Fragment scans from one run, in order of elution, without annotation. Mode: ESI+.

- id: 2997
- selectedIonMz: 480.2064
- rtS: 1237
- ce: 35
No.	Peak m/z	abundance
1	147.0557	345
2	164.9875	1552
3	182.0953	10000

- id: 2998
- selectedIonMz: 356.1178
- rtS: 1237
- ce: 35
No.	Peak m/z	abundance
1	177.0450	6675
2	281.2423	325
3	314.3697	1010
4	315.3658	367
5	327.3247	320
6	332.1319	801
7	332.9548	548
8	338.1797	5483
9	338.8425	10000

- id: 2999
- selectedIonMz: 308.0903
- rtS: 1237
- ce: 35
No.	Peak m/z	abundance
1	161.9514	2444
2	179.0948	10000
3	233.1367	1530
4	290.1318	558

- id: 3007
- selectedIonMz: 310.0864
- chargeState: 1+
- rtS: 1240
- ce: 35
No.	Peak m/z	abundance
1	163.9316	2458
2	180.9659	10000
3	234.9442	1505
4	292.1236	515

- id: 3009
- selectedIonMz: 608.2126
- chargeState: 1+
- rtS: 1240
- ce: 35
No.	Peak m/z	abundance
1	289.1116	1228
2	379.2446	825
3	400.4713	1293
4	417.1334	1287
5	418.1406	2008
6	425.3630	857
7	476.0846	2194
8	479.0140	2372
9	488.1179	818
10	590.3051	10000

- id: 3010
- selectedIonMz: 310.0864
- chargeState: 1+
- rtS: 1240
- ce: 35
No.	Peak m/z	abundance
1	163.9274	1976
2	165.0146	2185
3	180.9235	8921
4	181.9635	10000
5	234.9667	806
6	236.0872	2161
7	293.0167	1021

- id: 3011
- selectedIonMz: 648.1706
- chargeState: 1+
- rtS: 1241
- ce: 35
No.	Peak m/z	abundance
1	227.2317	9053
2	332.1719	2727
3	337.1366	8604
4	363.8796	3665
5	442.0436	2883
6	450.1277	2607
7	464.0107	3003
8	484.3243	3157
9	516.5438	6460
10	519.2961	10000

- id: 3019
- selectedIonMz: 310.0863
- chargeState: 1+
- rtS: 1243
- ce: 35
No.	Peak m/z	abundance
1	163.9365	2312
2	180.9773	10000
3	235.0912	1547
4	292.1361	511

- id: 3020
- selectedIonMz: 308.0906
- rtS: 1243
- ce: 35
No.	Peak m/z	abundance
1	161.9225	2419
2	178.9565	10000
3	232.9831	1522
4	290.0880	542

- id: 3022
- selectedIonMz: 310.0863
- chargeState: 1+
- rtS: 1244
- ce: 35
No.	Peak m/z	abundance
1	163.9148	2317
2	164.9983	2166
3	180.9563	9395
4	181.9666	10000
5	234.9955	762
6	236.0661	2360
7	293.0738	1238
8	294.1364	353

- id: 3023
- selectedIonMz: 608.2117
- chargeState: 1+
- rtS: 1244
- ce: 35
No.	Peak m/z	abundance
1	221.2074	8687
2	284.7830	6992
3	313.2723	8384
4	411.8926	6831
5	427.9906	8838
6	446.1933	9209
7	475.2532	7769
8	476.0999	7080
9	479.4913	8389
10	517.1253	10000

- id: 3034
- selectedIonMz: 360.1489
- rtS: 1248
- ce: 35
No.	Peak m/z	abundance
1	198.1530	1082
2	222.9217	645
3	270.0995	6479
4	288.8206	1483
5	294.2042	1843
6	306.8686	1442
7	324.3908	4583
8	325.0470	10000
9	341.7211	5103
10	343.0326	9199

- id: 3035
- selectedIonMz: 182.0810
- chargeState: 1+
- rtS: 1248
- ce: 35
No.	Peak m/z	abundance
1	135.9901	2435
2	164.9421	10000

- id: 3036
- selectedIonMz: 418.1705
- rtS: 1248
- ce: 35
No.	Peak m/z	abundance
1	136.0339	686
2	147.0513	351
3	164.9874	1547
4	181.9906	10000

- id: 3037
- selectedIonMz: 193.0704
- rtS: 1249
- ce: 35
No.	Peak m/z	abundance
1	86.8852	307
2	128.9025	1189
3	137.1293	314
4	146.9808	10000
5	156.9500	6128
6	163.0309	601
7	165.0352	1617
8	174.8630	4163
9	175.9948	367

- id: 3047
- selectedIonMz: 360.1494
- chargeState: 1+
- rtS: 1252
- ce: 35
No.	Peak m/z	abundance
1	223.1050	1360
2	259.0034	519
3	270.2045	10000
4	294.0926	1969
5	306.8239	1111
6	324.1863	4524
7	324.9851	3730
8	341.4064	1562
9	342.3703	4429
10	343.1071	1127

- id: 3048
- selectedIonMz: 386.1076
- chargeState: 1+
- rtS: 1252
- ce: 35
No.	Peak m/z	abundance
1	136.0735	577
2	165.0971	1376
3	181.9912	10000

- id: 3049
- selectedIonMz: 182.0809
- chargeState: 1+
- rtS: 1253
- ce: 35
No.	Peak m/z	abundance
1	136.0147	2323
2	164.9392	10000

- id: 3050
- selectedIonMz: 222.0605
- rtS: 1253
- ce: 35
No.	Peak m/z	abundance
1	106.0120	433
2	112.8497	6597
3	123.0331	439
4	143.0415	1379
5	151.9875	1353
6	168.9559	8452
7	175.9894	416
8	203.9991	10000

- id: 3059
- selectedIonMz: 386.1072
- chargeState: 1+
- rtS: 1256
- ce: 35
No.	Peak m/z	abundance
1	136.0593	533
2	165.0035	1384
3	182.0096	10000

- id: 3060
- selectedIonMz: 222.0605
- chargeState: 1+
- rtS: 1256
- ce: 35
No.	Peak m/z	abundance
1	112.9149	1016
2	168.9302	1204
3	186.8707	10000
4	203.9772	1054
5	204.7625	1437

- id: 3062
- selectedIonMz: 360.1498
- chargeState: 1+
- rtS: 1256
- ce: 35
No.	Peak m/z	abundance
1	223.0415	1327
2	259.0929	414
3	270.1859	10000
4	288.8463	481
5	294.2202	2443
6	306.8612	703
7	324.2018	4138
8	324.9021	1929
9	342.3987	2250
10	343.0850	1515

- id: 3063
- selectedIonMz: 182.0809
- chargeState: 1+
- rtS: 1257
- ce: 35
No.	Peak m/z	abundance
1	136.0099	2366
2	164.9594	10000

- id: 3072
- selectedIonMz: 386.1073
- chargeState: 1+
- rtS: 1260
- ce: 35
No.	Peak m/z	abundance
1	135.9508	474
2	164.9932	1427
3	182.0104	10000

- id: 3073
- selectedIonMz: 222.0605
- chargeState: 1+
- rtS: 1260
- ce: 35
No.	Peak m/z	abundance
1	113.0204	744
2	169.0434	908
3	186.8089	10000
4	204.0763	1131
5	204.8863	1141

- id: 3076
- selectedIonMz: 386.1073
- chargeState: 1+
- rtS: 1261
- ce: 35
No.	Peak m/z	abundance
1	135.9872	491
2	136.9735	573
3	164.9026	884
4	165.9784	1292
5	182.0091	7559
6	183.0096	10000

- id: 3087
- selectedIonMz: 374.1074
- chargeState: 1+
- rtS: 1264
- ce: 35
No.	Peak m/z	abundance
1	136.1062	645
2	147.0621	307
3	165.0036	1534
4	182.0030	10000
5	212.1622	787
6	356.3226	771

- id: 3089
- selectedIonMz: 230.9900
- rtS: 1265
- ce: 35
No.	Peak m/z	abundance
1	111.0076	3098
2	143.0584	3787
3	171.0203	2993
4	184.0836	2374
5	186.0969	1615
6	194.0833	1940
7	203.0594	2025
8	212.0265	9336
9	213.0986	10000
10	214.0897	3423

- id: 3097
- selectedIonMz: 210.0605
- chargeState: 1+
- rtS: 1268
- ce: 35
No.	Peak m/z	abundance
1	174.9776	550
2	192.8891	10000

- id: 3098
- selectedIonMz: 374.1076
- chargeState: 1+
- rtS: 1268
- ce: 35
No.	Peak m/z	abundance
1	136.0275	373
2	165.0446	1025
3	182.0124	10000
4	212.1559	648

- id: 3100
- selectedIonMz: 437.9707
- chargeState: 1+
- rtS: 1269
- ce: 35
No.	Peak m/z	abundance
1	394.0076	10000
2	419.9751	396

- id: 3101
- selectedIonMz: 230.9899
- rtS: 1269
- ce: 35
No.	Peak m/z	abundance
1	111.0283	2722
2	126.9897	1337
3	143.0007	3208
4	158.9789	1484
5	169.9223	1475
6	171.0650	1635
7	195.1186	1410
8	203.1140	1332
9	212.0312	6396
10	213.1094	10000

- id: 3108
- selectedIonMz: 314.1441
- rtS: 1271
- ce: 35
No.	Peak m/z	abundance
1	116.9858	675
2	135.0150	10000
3	212.0575	997
4	218.0074	1997
5	278.0480	446
6	278.8881	2424
7	295.3597	901

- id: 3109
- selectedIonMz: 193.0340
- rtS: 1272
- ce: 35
No.	Peak m/z	abundance
1	129.0238	1039
2	137.0082	344
3	147.0452	8965
4	156.9494	4580
5	163.0070	709
6	164.9269	1305
7	174.8863	10000
8	175.9589	504

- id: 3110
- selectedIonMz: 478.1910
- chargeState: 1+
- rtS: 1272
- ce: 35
No.	Peak m/z	abundance
1	165.0397	1707
2	182.1002	10000
3	460.0323	490

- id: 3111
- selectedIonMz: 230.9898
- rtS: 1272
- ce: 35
No.	Peak m/z	abundance
1	111.0208	2866
2	142.0767	2771
3	142.9988	3062
4	147.0706	2061
5	171.1396	2766
6	185.0020	2686
7	189.0387	2313
8	203.1345	2061
9	212.0723	9482
10	213.0513	10000

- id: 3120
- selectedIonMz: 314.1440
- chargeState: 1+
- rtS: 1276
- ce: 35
No.	Peak m/z	abundance
1	116.9287	655
2	134.8757	10000
3	217.9738	320
4	278.0503	851
5	278.8166	2357
6	295.1728	784
7	295.8080	925

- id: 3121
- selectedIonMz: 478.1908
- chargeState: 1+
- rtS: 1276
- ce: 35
No.	Peak m/z	abundance
1	146.9706	381
2	165.0269	1847
3	182.0061	10000

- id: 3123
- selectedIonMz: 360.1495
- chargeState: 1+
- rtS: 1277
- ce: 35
No.	Peak m/z	abundance
1	127.0575	678
2	198.0245	1360
3	264.0984	976
4	269.9980	488
5	288.7697	1224
6	306.8964	461
7	322.1256	499
8	324.3881	3794
9	325.0310	4868
10	342.7058	10000

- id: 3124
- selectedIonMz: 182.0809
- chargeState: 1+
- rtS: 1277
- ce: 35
No.	Peak m/z	abundance
1	135.9905	2335
2	164.9222	10000

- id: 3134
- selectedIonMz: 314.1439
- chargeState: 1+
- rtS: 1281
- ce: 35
No.	Peak m/z	abundance
1	117.0097	487
2	134.9176	6328
3	278.1298	347
4	278.8378	1492
5	296.7301	10000

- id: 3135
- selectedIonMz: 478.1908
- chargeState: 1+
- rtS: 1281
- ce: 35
No.	Peak m/z	abundance
1	136.0332	331
2	146.9450	339
3	164.9464	1772
4	182.0455	10000

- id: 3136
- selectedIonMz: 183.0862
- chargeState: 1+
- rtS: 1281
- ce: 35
No.	Peak m/z	abundance
1	68.8969	384
2	128.8946	925
3	135.9878	369
4	137.0182	1516
5	142.0022	1145
6	147.0044	5269
7	164.9835	10000
8	165.9740	6133

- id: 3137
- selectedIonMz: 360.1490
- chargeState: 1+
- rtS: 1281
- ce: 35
No.	Peak m/z	abundance
1	180.0576	370
2	182.0618	440
3	258.9908	660
4	270.1432	1686
5	288.7367	986
6	289.8450	410
7	306.7760	1545
8	324.7738	10000
9	341.2934	2891
10	342.6584	9146

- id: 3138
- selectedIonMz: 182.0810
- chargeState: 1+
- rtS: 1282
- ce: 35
No.	Peak m/z	abundance
1	136.0123	2378
2	164.9566	10000

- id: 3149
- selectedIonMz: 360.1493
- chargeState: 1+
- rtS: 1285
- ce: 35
No.	Peak m/z	abundance
1	198.0909	1178
2	253.8867	653
3	270.2702	1273
4	277.0871	762
5	279.1135	880
6	288.9391	1637
7	324.1046	1490
8	324.9037	10000
9	341.9388	6118
10	342.8801	8579

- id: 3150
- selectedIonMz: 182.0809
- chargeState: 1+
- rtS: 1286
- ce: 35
No.	Peak m/z	abundance
1	136.0039	2404
2	164.9772	10000

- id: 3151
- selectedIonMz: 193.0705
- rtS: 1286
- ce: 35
No.	Peak m/z	abundance
1	116.9701	321
2	128.9607	701
3	146.0693	1273
4	146.8425	10000
5	156.9438	4768
6	163.0717	506
7	164.1736	409
8	164.9098	1499
9	174.9001	4082
10	176.0221	489

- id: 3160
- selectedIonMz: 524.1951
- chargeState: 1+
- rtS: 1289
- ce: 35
No.	Peak m/z	abundance
1	165.0996	1418
2	182.0323	10000

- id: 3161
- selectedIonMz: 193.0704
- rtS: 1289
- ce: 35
No.	Peak m/z	abundance
1	128.9785	1084
2	139.0467	384
3	146.9941	10000
4	147.9802	311
5	156.8696	5054
6	163.0003	848
7	164.1907	504
8	165.0100	1249
9	174.9036	4351
10	175.9545	403

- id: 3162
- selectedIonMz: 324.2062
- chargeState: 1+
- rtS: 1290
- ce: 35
No.	Peak m/z	abundance
1	212.1493	350
2	268.1234	10000

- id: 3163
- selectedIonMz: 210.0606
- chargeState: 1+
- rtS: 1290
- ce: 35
No.	Peak m/z	abundance
1	174.9935	429
2	192.8378	10000

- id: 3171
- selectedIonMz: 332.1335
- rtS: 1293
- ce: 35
No.	Peak m/z	abundance
1	151.9430	620
2	169.9678	836
3	314.1639	10000

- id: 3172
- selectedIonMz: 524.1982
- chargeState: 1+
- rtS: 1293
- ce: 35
No.	Peak m/z	abundance
1	165.0571	1351
2	181.9971	10000

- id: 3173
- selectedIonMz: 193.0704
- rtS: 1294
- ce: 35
No.	Peak m/z	abundance
1	128.9921	867
2	146.8484	10000
3	156.9780	3870
4	163.0434	317
5	164.1966	382
6	164.8664	1028
7	174.9006	3274

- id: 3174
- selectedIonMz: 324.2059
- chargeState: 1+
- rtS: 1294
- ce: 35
No.	Peak m/z	abundance
1	268.1575	10000

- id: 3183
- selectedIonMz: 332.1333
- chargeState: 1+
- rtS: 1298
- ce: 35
No.	Peak m/z	abundance
1	152.0580	696
2	170.0245	752
3	314.1216	10000

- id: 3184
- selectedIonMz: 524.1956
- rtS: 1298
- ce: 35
No.	Peak m/z	abundance
1	165.0728	1740
2	182.0170	10000

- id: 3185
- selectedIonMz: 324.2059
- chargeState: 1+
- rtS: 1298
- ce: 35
No.	Peak m/z	abundance
1	212.0837	314
2	268.1374	10000

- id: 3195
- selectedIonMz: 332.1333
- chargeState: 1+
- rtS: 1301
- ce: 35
No.	Peak m/z	abundance
1	151.9880	629
2	170.0363	757
3	314.1446	10000

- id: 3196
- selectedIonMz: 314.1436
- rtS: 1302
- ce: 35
No.	Peak m/z	abundance
1	116.9497	647
2	134.9761	10000
3	136.0661	537
4	278.2592	641
5	278.9128	2297
6	294.8230	302
7	295.8271	1079

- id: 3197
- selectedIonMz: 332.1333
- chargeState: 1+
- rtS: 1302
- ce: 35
No.	Peak m/z	abundance
1	151.9723	394
2	152.9887	428
3	169.9626	398
4	171.0602	552
5	314.2906	1718
6	315.1440	10000

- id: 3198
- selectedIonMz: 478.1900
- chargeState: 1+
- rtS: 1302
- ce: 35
No.	Peak m/z	abundance
1	146.9645	484
2	164.9580	1666
3	182.0846	10000
4	460.0512	409

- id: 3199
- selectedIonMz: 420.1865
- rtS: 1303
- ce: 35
No.	Peak m/z	abundance
1	136.0950	661
2	164.9539	1672
3	182.0041	10000

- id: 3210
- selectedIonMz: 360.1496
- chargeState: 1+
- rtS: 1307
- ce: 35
No.	Peak m/z	abundance
1	163.2007	1025
2	185.1052	855
3	198.1181	1799
4	213.1651	2668
5	288.9981	1874
6	324.2487	4214
7	325.0236	9502
8	341.4225	3733
9	342.0772	2668
10	342.8876	10000

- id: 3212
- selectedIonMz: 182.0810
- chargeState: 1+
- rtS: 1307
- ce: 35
No.	Peak m/z	abundance
1	135.9582	2407
2	164.9447	10000

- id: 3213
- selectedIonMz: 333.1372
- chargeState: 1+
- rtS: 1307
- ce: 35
No.	Peak m/z	abundance
1	152.0150	340
2	152.9913	364
3	170.0362	436
4	171.1163	451
5	315.0754	10000

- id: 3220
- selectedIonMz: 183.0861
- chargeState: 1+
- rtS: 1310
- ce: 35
No.	Peak m/z	abundance
1	68.9479	324
2	128.9597	1031
3	136.0844	480
4	137.1049	1267
5	141.9896	1272
6	146.9585	4951
7	164.9704	10000
8	165.9615	4861

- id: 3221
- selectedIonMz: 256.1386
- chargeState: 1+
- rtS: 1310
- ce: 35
No.	Peak m/z	abundance
1	114.0710	390
2	123.9517	939
3	130.0390	544
4	155.0569	1082
5	209.9584	307
6	212.0220	388
7	228.2079	425
8	238.2526	2188
9	238.9650	10000

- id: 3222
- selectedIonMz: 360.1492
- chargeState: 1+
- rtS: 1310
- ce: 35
No.	Peak m/z	abundance
1	148.0294	759
2	162.9980	623
3	184.9812	1022
4	198.0749	1118
5	213.0548	3650
6	245.1696	569
7	263.7640	735
8	289.0182	737
9	341.9744	10000
10	342.9429	4534

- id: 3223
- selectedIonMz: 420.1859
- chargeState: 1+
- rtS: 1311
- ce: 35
No.	Peak m/z	abundance
1	136.0715	798
2	165.0223	1327
3	182.1260	10000

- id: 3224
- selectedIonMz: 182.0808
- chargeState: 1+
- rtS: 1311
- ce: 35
No.	Peak m/z	abundance
1	136.0100	2491
2	164.9713	10000

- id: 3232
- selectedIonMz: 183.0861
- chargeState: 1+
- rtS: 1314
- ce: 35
No.	Peak m/z	abundance
1	68.9548	376
2	111.0396	303
3	129.0044	1030
4	135.9602	363
5	137.0029	1028
6	141.8747	1248
7	146.9844	5210
8	164.9627	10000
9	165.9324	4338

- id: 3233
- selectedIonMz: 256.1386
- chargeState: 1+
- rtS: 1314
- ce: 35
No.	Peak m/z	abundance
1	124.0535	481
2	130.1694	394
3	155.0055	707
4	210.0748	333
5	239.1184	10000

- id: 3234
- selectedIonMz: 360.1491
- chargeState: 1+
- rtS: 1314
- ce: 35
No.	Peak m/z	abundance
1	182.0788	831
2	197.9822	1741
3	213.1212	3091
4	245.1091	1147
5	269.9890	759
6	288.9815	1783
7	314.2443	1722
8	325.1177	5889
9	342.1784	4771
10	342.9417	10000

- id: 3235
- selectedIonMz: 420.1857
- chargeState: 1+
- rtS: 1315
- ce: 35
No.	Peak m/z	abundance
1	135.9977	725
2	164.9893	1587
3	182.0726	10000

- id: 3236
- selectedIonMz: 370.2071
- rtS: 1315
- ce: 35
No.	Peak m/z	abundance
1	132.0558	10000
2	156.0339	381
3	324.0384	326
4	325.1038	452
5	338.2992	372
6	352.1916	688

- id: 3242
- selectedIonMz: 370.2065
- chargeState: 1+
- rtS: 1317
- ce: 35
No.	Peak m/z	abundance
1	131.9525	10000
2	208.1270	793
3	334.9655	414
4	338.0861	423
5	352.2384	891

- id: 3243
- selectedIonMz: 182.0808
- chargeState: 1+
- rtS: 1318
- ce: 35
No.	Peak m/z	abundance
1	136.0814	2268
2	164.0316	562
3	164.9788	10000

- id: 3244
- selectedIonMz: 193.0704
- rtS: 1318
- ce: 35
No.	Peak m/z	abundance
1	129.0354	838
2	138.9826	325
3	146.9013	10000
4	156.9635	4304
5	163.0497	479
6	164.8705	1157
7	175.0195	2991

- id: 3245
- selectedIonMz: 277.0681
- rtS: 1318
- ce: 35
No.	Peak m/z	abundance
1	147.9922	491
2	202.8217	326
3	230.9949	582
4	235.1388	10000
5	259.0391	1306
6	260.1165	376

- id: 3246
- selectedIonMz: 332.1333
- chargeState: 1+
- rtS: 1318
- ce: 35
No.	Peak m/z	abundance
1	152.0601	355
2	153.1219	338
3	170.0381	498
4	171.0815	517
5	314.2613	1295
6	315.1631	10000

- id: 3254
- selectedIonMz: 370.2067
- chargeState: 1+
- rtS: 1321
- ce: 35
No.	Peak m/z	abundance
1	132.0255	10000
2	324.6546	677
3	328.2513	530
4	352.1309	545
5	353.2002	552

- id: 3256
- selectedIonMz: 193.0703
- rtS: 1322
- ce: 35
No.	Peak m/z	abundance
1	128.9532	754
2	138.9015	305
3	146.8101	10000
4	156.9372	3979
5	163.1118	440
6	165.0189	1017
7	174.9530	2347

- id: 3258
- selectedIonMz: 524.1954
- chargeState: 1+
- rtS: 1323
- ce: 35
No.	Peak m/z	abundance
1	164.9599	1544
2	181.9495	10000
3	361.9428	316

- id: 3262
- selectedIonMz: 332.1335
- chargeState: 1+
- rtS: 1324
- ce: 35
No.	Peak m/z	abundance
1	151.9934	686
2	170.0217	878
3	314.0779	10000

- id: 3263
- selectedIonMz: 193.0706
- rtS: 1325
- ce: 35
No.	Peak m/z	abundance
1	129.0112	957
2	146.8706	10000
3	148.0659	320
4	156.8314	4390
5	163.0615	808
6	165.0109	1190
7	174.9730	2732

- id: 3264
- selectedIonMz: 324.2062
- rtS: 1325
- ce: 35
No.	Peak m/z	abundance
1	268.1003	10000

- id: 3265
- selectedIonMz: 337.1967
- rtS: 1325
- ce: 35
No.	Peak m/z	abundance
1	133.1338	343
2	175.0130	1017
3	188.1093	2382
4	206.1243	10000
5	277.2684	313
6	290.9879	635
7	309.0474	761
8	319.1377	2634
9	320.2527	312

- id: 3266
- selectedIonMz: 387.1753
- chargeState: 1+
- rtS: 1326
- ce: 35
No.	Peak m/z	abundance
1	164.9704	441
2	182.1137	649
3	188.0292	4412
4	206.0808	10000
5	225.1044	443
6	283.2058	369
7	306.2523	517
8	340.6888	792
9	351.2447	977
10	368.8493	1170

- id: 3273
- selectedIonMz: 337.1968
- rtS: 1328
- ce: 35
No.	Peak m/z	abundance
1	131.9731	579
2	175.1432	1946
3	187.9763	2539
4	205.9895	10000
5	217.2034	642
6	234.9269	432
7	246.8425	656
8	291.1421	784
9	305.1981	428
10	318.9320	2317

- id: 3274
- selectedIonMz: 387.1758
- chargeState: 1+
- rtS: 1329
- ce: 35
No.	Peak m/z	abundance
1	146.0754	598
2	182.9424	549
3	188.0529	6016
4	206.0562	10000
5	223.0347	582
6	314.3336	856
7	340.7367	1166
8	346.0926	499
9	351.3737	912
10	369.2539	2146

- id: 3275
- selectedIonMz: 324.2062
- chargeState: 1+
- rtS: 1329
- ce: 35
No.	Peak m/z	abundance
1	212.1984	319
2	268.1738	10000

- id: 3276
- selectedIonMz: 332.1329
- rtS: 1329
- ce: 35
No.	Peak m/z	abundance
1	152.0734	572
2	170.0340	861
3	314.1009	10000

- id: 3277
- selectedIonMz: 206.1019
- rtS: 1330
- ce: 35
No.	Peak m/z	abundance
1	170.0626	306
2	187.9702	10000

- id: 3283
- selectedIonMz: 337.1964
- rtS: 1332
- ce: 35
No.	Peak m/z	abundance
1	144.1755	387
2	175.0921	1212
3	188.1055	1945
4	206.0709	10000
5	241.7329	425
6	276.8665	471
7	280.9593	394
8	290.9626	1691
9	319.1562	1764

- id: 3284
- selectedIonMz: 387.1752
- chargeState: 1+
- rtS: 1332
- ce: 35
No.	Peak m/z	abundance
1	182.1284	1024
2	183.1699	798
3	188.1098	4956
4	206.1713	10000
5	278.8335	793
6	296.2941	627
7	324.3481	1076
8	341.2828	972
9	369.0152	3613
10	378.3263	617

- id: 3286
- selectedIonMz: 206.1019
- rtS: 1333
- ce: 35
No.	Peak m/z	abundance
1	160.1764	480
2	188.0009	10000

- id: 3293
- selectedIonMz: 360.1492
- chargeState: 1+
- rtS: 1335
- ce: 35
No.	Peak m/z	abundance
1	126.8373	1584
2	184.9171	1052
3	213.1439	1155
4	271.0461	917
5	289.0436	1155
6	306.8486	1087
7	316.1732	590
8	324.3618	5063
9	325.0268	10000
10	343.0750	4106

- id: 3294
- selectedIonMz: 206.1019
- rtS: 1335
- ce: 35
No.	Peak m/z	abundance
1	160.1382	473
2	165.0249	377
3	169.9515	353
4	178.0932	319
5	188.0249	10000

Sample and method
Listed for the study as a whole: Petroselinum crispum, blank sample
Mass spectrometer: LTQ-FT (Thermo Fisher Scientific)
Sample: treatment: greenhouse grown, 34S labeled; tissue: shoot; cultivar: Paramount
Data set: LC-MS analysis of parsley
Accession: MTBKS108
